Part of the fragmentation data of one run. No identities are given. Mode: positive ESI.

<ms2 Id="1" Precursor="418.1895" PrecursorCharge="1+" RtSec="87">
<ions>
<peak moz="418.185" I="100"/>
<peak moz="207.099" I="6"/>
<peak moz="305.088" I="6"/>
<peak moz="400.169" I="6"/>
<peak moz="128.096" I="5"/>
<peak moz="329.120" I="5"/>
<peak moz="287.088" I="5"/>
<peak moz="360.199" I="5"/>
<peak moz="301.088" I="4"/>
<peak moz="291.082" I="4"/>
<peak moz="176.063" I="4"/>
<peak moz="261.093" I="3"/>
<peak moz="274.056" I="3"/>
<peak moz="374.126" I="3"/>
<peak moz="286.140" I="2"/>
<peak moz="373.145" I="2"/>
<peak moz="305.115" I="1"/>
<peak moz="373.171" I="1"/>
<peak moz="303.137" I="1"/>
<peak moz="278.166" I="1"/>
<peak moz="289.212" I="1"/>
</ions>
</ms2>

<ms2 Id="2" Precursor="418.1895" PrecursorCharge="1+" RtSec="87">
<ions>
<peak moz="418.190" I="100"/>
<peak moz="305.100" I="45"/>
<peak moz="306.104" I="11"/>
<peak moz="173.057" I="11"/>
<peak moz="293.118" I="10"/>
<peak moz="402.085" I="9"/>
<peak moz="102.059" I="9"/>
<peak moz="346.169" I="9"/>
<peak moz="233.070" I="8"/>
<peak moz="289.095" I="8"/>
<peak moz="307.105" I="8"/>
<peak moz="401.158" I="8"/>
<peak moz="158.085" I="7"/>
<peak moz="258.069" I="7"/>
<peak moz="145.057" I="7"/>
<peak moz="260.125" I="6"/>
<peak moz="293.148" I="6"/>
<peak moz="244.048" I="6"/>
<peak moz="290.090" I="6"/>
<peak moz="345.219" I="6"/>
<peak moz="177.056" I="6"/>
<peak moz="218.101" I="5"/>
<peak moz="319.146" I="5"/>
<peak moz="300.125" I="5"/>
<peak moz="342.118" I="5"/>
<peak moz="255.073" I="5"/>
<peak moz="290.125" I="5"/>
<peak moz="261.120" I="4"/>
</ions>
</ms2>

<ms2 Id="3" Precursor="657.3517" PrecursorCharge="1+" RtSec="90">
<ions>
<peak moz="657.342" I="100"/>
<peak moz="636.058" I="2"/>
<peak moz="387.938" I="2"/>
<peak moz="625.246" I="1"/>
<peak moz="629.343" I="1"/>
<peak moz="531.084" I="1"/>
<peak moz="403.240" I="1"/>
<peak moz="654.478" I="1"/>
</ions>
</ms2>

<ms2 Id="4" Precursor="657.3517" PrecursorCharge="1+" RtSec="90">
<ions>
<peak moz="657.343" I="100"/>
<peak moz="629.340" I="24"/>
<peak moz="630.339" I="10"/>
<peak moz="516.244" I="8"/>
<peak moz="70.035" I="6"/>
<peak moz="543.273" I="4"/>
<peak moz="403.243" I="3"/>
<peak moz="138.016" I="3"/>
<peak moz="407.164" I="3"/>
<peak moz="246.085" I="3"/>
<peak moz="530.267" I="3"/>
<peak moz="587.322" I="3"/>
<peak moz="558.258" I="2"/>
<peak moz="404.241" I="2"/>
<peak moz="229.121" I="2"/>
<peak moz="292.162" I="2"/>
<peak moz="500.182" I="2"/>
<peak moz="391.105" I="2"/>
<peak moz="461.053" I="2"/>
<peak moz="631.356" I="2"/>
<peak moz="540.133" I="2"/>
<peak moz="400.116" I="2"/>
<peak moz="251.056" I="2"/>
<peak moz="500.265" I="2"/>
<peak moz="317.152" I="2"/>
<peak moz="654.256" I="2"/>
<peak moz="99.058" I="1"/>
<peak moz="417.168" I="1"/>
</ions>
</ms2>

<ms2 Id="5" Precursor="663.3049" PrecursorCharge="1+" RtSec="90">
<ions>
<peak moz="663.297" I="100"/>
<peak moz="501.219" I="1"/>
<peak moz="635.288" I="1"/>
<peak moz="406.211" I="1"/>
<peak moz="311.118" I="1"/>
<peak moz="360.170" I="1"/>
<peak moz="140.028" I="1"/>
<peak moz="221.090" I="1"/>
<peak moz="428.111" I="1"/>
<peak moz="568.260" I="1"/>
<peak moz="497.169" I="1"/>
</ions>
</ms2>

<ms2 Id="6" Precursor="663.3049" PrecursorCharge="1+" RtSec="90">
<ions>
<peak moz="635.299" I="100"/>
<peak moz="636.294" I="60"/>
<peak moz="517.198" I="26"/>
<peak moz="332.114" I="15"/>
<peak moz="295.113" I="15"/>
<peak moz="493.181" I="14"/>
<peak moz="536.216" I="13"/>
<peak moz="637.302" I="13"/>
<peak moz="564.217" I="13"/>
<peak moz="183.111" I="13"/>
<peak moz="288.095" I="11"/>
<peak moz="371.138" I="11"/>
<peak moz="398.133" I="9"/>
<peak moz="282.140" I="9"/>
<peak moz="293.128" I="9"/>
<peak moz="178.046" I="9"/>
<peak moz="326.132" I="9"/>
<peak moz="182.049" I="8"/>
<peak moz="519.210" I="8"/>
<peak moz="358.132" I="8"/>
<peak moz="494.191" I="8"/>
<peak moz="409.207" I="8"/>
<peak moz="391.186" I="8"/>
<peak moz="409.185" I="8"/>
<peak moz="551.197" I="8"/>
<peak moz="485.246" I="7"/>
<peak moz="506.241" I="7"/>
<peak moz="120.061" I="7"/>
</ions>
</ms2>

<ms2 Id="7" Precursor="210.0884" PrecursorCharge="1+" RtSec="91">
<ions>
<peak moz="166.030" I="100"/>
<peak moz="70.036" I="80"/>
<peak moz="116.024" I="75"/>
<peak moz="77.007" I="57"/>
<peak moz="180.045" I="51"/>
<peak moz="153.033" I="49"/>
<peak moz="164.021" I="46"/>
<peak moz="165.042" I="40"/>
<peak moz="168.037" I="40"/>
<peak moz="115.023" I="38"/>
<peak moz="86.066" I="32"/>
<peak moz="208.038" I="31"/>
<peak moz="128.023" I="29"/>
<peak moz="58.036" I="29"/>
<peak moz="140.027" I="28"/>
<peak moz="167.035" I="28"/>
<peak moz="91.021" I="27"/>
<peak moz="141.038" I="24"/>
<peak moz="56.023" I="23"/>
<peak moz="154.030" I="23"/>
<peak moz="67.024" I="22"/>
<peak moz="103.023" I="22"/>
<peak moz="55.026" I="21"/>
<peak moz="84.018" I="20"/>
<peak moz="152.026" I="18"/>
<peak moz="80.020" I="16"/>
</ions>
</ms2>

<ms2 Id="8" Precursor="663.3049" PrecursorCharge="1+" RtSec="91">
<ions>
<peak moz="313.138" I="100"/>
<peak moz="532.281" I="57"/>
<peak moz="552.281" I="47"/>
<peak moz="219.985" I="47"/>
<peak moz="549.262" I="41"/>
<peak moz="533.274" I="41"/>
<peak moz="205.097" I="38"/>
<peak moz="647.179" I="35"/>
<peak moz="620.310" I="34"/>
<peak moz="660.071" I="32"/>
<peak moz="646.099" I="30"/>
<peak moz="661.102" I="22"/>
<peak moz="550.340" I="21"/>
<peak moz="553.208" I="19"/>
<peak moz="632.300" I="18"/>
<peak moz="514.221" I="16"/>
<peak moz="621.214" I="13"/>
<peak moz="649.290" I="11"/>
<peak moz="368.132" I="9"/>
<peak moz="647.281" I="8"/>
</ions>
</ms2>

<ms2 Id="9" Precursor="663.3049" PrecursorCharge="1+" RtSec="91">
<ions>
<peak moz="504.284" I="100"/>
<peak moz="116.034" I="76"/>
<peak moz="55.029" I="73"/>
<peak moz="411.119" I="72"/>
<peak moz="437.121" I="67"/>
<peak moz="341.094" I="59"/>
<peak moz="175.057" I="52"/>
<peak moz="404.186" I="52"/>
<peak moz="394.181" I="46"/>
<peak moz="609.360" I="45"/>
<peak moz="562.166" I="44"/>
<peak moz="627.315" I="43"/>
<peak moz="517.190" I="39"/>
<peak moz="564.226" I="37"/>
<peak moz="229.116" I="36"/>
<peak moz="381.187" I="35"/>
<peak moz="213.056" I="35"/>
<peak moz="639.340" I="35"/>
<peak moz="568.266" I="34"/>
<peak moz="633.279" I="33"/>
<peak moz="532.291" I="31"/>
<peak moz="523.220" I="31"/>
<peak moz="392.150" I="30"/>
<peak moz="505.335" I="30"/>
<peak moz="376.140" I="30"/>
<peak moz="279.094" I="28"/>
<peak moz="539.220" I="28"/>
<peak moz="159.994" I="27"/>
</ions>
</ms2>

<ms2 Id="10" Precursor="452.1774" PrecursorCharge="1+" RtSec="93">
<ions>
<peak moz="452.182" I="100"/>
<peak moz="339.093" I="10"/>
<peak moz="86.096" I="2"/>
<peak moz="227.141" I="2"/>
<peak moz="311.190" I="2"/>
<peak moz="340.098" I="1"/>
<peak moz="434.186" I="1"/>
<peak moz="438.211" I="1"/>
<peak moz="324.192" I="1"/>
<peak moz="136.070" I="1"/>
<peak moz="208.781" I="1"/>
<peak moz="242.049" I="1"/>
<peak moz="252.144" I="1"/>
<peak moz="319.109" I="1"/>
<peak moz="323.137" I="1"/>
</ions>
</ms2>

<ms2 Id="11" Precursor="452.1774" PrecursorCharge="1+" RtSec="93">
<ions>
<peak moz="452.181" I="100"/>
<peak moz="339.098" I="38"/>
<peak moz="251.137" I="15"/>
<peak moz="340.103" I="6"/>
<peak moz="86.093" I="6"/>
<peak moz="252.143" I="5"/>
<peak moz="242.044" I="5"/>
<peak moz="276.134" I="4"/>
<peak moz="198.111" I="4"/>
<peak moz="318.155" I="3"/>
<peak moz="247.119" I="3"/>
<peak moz="342.105" I="3"/>
<peak moz="324.113" I="3"/>
<peak moz="267.140" I="2"/>
<peak moz="388.181" I="2"/>
<peak moz="341.095" I="2"/>
<peak moz="70.060" I="2"/>
<peak moz="397.138" I="2"/>
<peak moz="341.202" I="2"/>
<peak moz="414.112" I="2"/>
<peak moz="296.194" I="2"/>
<peak moz="279.162" I="2"/>
<peak moz="327.124" I="2"/>
<peak moz="436.184" I="2"/>
<peak moz="306.184" I="2"/>
<peak moz="138.058" I="2"/>
<peak moz="400.246" I="2"/>
<peak moz="415.662" I="2"/>
</ions>
</ms2>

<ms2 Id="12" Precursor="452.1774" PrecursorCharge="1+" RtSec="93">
<ions>
<peak moz="339.095" I="100"/>
<peak moz="242.042" I="93"/>
<peak moz="209.122" I="84"/>
<peak moz="86.092" I="75"/>
<peak moz="196.035" I="66"/>
<peak moz="138.050" I="64"/>
<peak moz="244.088" I="61"/>
<peak moz="142.056" I="55"/>
<peak moz="178.125" I="52"/>
<peak moz="72.077" I="45"/>
<peak moz="195.119" I="45"/>
<peak moz="181.081" I="43"/>
<peak moz="152.068" I="38"/>
<peak moz="62.977" I="37"/>
<peak moz="197.044" I="36"/>
<peak moz="150.049" I="35"/>
<peak moz="148.034" I="35"/>
<peak moz="245.055" I="34"/>
<peak moz="190.120" I="33"/>
<peak moz="251.135" I="33"/>
<peak moz="210.083" I="31"/>
<peak moz="278.080" I="27"/>
<peak moz="163.085" I="26"/>
<peak moz="198.085" I="25"/>
<peak moz="174.061" I="24"/>
<peak moz="279.176" I="23"/>
<peak moz="251.064" I="23"/>
<peak moz="146.063" I="22"/>
</ions>
</ms2>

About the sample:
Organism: Antarctic bacteria
MS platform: Agilent QTOF
Study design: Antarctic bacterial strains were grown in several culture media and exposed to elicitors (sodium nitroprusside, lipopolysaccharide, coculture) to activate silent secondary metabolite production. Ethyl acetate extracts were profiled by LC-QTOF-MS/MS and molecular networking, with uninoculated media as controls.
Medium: SBD
Treatment: sodium nitroprusside (SNP)
Data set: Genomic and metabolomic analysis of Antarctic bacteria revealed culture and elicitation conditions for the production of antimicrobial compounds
